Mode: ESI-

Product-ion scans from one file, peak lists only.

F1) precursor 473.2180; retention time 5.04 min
	473.2180; 100

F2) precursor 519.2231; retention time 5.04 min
	519.2234; 100

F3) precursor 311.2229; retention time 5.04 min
	311.2229; 100

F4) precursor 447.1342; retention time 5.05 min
	447.1342; 100

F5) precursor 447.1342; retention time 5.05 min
	202.0788; 2
	447.1347; 100

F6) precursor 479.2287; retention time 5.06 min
	479.2287; 100

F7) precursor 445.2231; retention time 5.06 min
	445.2230; 100

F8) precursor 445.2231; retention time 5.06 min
	259.1341; 52
	261.1498; 49
	327.1969; 54
	359.2228; 34
	401.2333; 100

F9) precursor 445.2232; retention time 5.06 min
	327.1973; 79
	359.2233; 43
	401.2341; 100
	445.2288; 52

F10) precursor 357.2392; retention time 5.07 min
	357.2392; 100

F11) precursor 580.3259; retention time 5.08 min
	580.3259; 100

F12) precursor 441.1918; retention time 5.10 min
	441.1918; 100

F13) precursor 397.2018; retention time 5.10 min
	397.2018; 100

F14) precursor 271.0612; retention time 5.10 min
	271.0612; 100

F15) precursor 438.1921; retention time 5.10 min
	438.1921; 100

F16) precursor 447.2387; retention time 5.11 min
	447.2387; 100

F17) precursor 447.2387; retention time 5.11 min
	202.0788; 13
	447.2386; 100

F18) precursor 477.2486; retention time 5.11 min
	477.2487; 100

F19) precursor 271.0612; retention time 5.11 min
	253.0505; 5
	271.0612; 100

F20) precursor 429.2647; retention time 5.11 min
	429.2645; 100

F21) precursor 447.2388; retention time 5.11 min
	447.2386; 100

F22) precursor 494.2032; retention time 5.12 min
	494.2033; 100

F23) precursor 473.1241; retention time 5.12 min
	473.1241; 100

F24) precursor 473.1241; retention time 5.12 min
	202.0788; 4
	283.0976; 5
	307.0611; 3
	404.1744; 6
	431.2080; 2
	473.1245; 100

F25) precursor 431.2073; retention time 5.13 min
	431.2073; 100

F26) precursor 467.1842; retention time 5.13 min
	467.1842; 100

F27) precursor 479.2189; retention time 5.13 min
	477.2130; 100
	479.2189; 5

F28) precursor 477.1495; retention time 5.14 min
	75.0088; 6
	202.0788; 15
	203.0824; 3
	293.1912; 12
	355.1911; 6
	399.1815; 3
	431.2076; 100
	432.2122; 3
	477.1502; 29

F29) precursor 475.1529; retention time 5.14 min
	202.0788; 9
	475.1534; 100

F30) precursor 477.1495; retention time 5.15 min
	475.1529; 100
	477.1493; 29
